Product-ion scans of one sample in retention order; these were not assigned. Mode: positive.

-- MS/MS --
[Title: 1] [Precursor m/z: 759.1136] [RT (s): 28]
M/Z          abundance
121.0650     0.38
138.0912     0.19
540.0078     0.05
622.0291     1.00
623.0337     0.14
624.0329     0.03

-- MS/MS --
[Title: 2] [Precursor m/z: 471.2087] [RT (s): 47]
M/Z          abundance
110.0692     0.05
122.0583     0.17
123.0599     0.05
128.0514     0.07
132.0648     0.15
144.0670     0.05
145.0490     0.04
174.0585     0.11
189.0727     0.11
190.0713     0.04
191.0832     0.06
195.0770     0.59
196.0789     0.04
209.0908     0.16
213.0878     0.05
223.0715     1.00
224.0755     0.13
232.1458     0.08
294.1436     0.11
322.1379     0.08
323.1061     0.10
324.1079     0.04

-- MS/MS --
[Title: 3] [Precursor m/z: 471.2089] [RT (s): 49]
M/Z          abundance
86.0604      0.04
110.0700     0.03
122.0600     0.08
128.0514     0.03
130.0494     0.04
132.0655     0.16
136.0769     0.04
138.0542     0.04
144.0650     0.03
174.0569     0.04
179.0838     0.04
189.0700     0.06
195.0761     0.69
196.0762     0.04
209.0919     0.06
213.0874     0.04
223.0712     1.00
224.0742     0.07
232.1430     0.07
294.1480     0.10
322.1396     0.07
323.1078     0.04

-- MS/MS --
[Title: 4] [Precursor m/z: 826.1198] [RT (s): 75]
M/Z          abundance
188.0708     0.36
189.0739     0.05
205.0971     0.13
622.0295     1.00
623.0323     0.17

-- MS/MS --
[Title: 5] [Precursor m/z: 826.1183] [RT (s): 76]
M/Z          abundance
138.0539     0.05
146.0605     0.04
168.0666     0.03
188.0709     0.33
189.0720     0.06
204.0869     0.05
205.0961     0.17
622.0291     1.00
623.0356     0.18

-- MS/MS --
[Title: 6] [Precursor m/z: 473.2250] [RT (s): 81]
M/Z          abundance
86.0977      0.06
98.9795      0.03
116.0685     0.11
117.0635     0.03
120.0801     0.04
133.0762     0.04
166.0890     0.04
173.0902     0.05
179.0778     0.03
189.0889     0.07
195.0763     0.64
196.0800     0.10
213.0895     0.05
215.1407     0.07
223.0721     1.00
224.0727     0.15
233.1479     0.04
242.0776     0.04
281.1215     0.03
294.1458     0.08
295.1514     0.04
322.1392     0.07

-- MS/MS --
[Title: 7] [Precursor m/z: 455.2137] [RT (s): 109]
M/Z          abundance
116.0704     0.19
166.0861     0.04
195.0766     0.82
196.0802     0.07
223.0716     1.00
224.0758     0.11
232.1420     0.03
235.1061     0.04
260.1416     0.04
294.1451     0.08
322.1358     0.08

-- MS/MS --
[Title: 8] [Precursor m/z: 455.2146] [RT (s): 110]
M/Z          abundance
116.0700     0.15
167.0789     0.04
179.0786     0.03
195.0766     0.71
196.0792     0.07
223.0706     1.00
224.0732     0.05
232.1434     0.03
294.1437     0.11
322.1380     0.04

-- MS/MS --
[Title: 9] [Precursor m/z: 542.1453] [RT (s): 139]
M/Z          abundance
113.0336     0.13
114.0377     0.20
122.0631     0.04
129.1012     0.05
160.0423     1.00
161.0413     0.07
179.0818     0.06
207.0767     0.07
294.1069     0.04
302.1346     0.04
310.1125     0.05
349.0843     0.06
383.2379     0.04
384.1099     0.04
408.1501     0.04

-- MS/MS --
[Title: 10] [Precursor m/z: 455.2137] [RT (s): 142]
M/Z          abundance
116.0698     0.15
120.0810     0.08
122.0600     0.04
145.0612     0.03
160.0404     0.04
161.0702     0.06
166.0511     0.04
166.0882     0.04
181.0558     0.03
195.0772     0.57
196.0802     0.04
223.0707     1.00
224.0737     0.16
232.1476     0.05
233.0913     0.03
294.1432     0.12
322.1362     0.05

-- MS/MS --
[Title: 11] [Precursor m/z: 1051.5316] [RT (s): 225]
M/Z          abundance
173.0916     0.20
189.0885     0.21
199.1082     0.15
204.0885     0.16
299.1764     0.14
335.2378     0.13
419.1805     1.00
420.1800     0.27
460.2576     0.14
478.2664     0.12
485.2620     0.13
502.2646     0.16
520.2783     0.17
570.2379     0.12
597.3458     0.12
605.3710     0.25
606.3719     0.15
615.3506     0.34
616.3594     0.15
633.3658     0.31
634.3696     0.17
1051.5312    0.55

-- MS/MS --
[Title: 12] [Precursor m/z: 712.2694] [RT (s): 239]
M/Z          abundance
409.2330     0.03
532.2047     0.02
534.2521     0.09
535.2532     0.03
550.2156     0.58
551.2203     0.16
552.2202     0.05
568.2269     0.08
569.2335     0.03
712.2692     1.00

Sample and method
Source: Acinonyx jubatus
Instrument: maXis
Treatment: original diet (Special Beef)
Health: healthy
Material: feces
Method: C18 positive ESI maXis
Study: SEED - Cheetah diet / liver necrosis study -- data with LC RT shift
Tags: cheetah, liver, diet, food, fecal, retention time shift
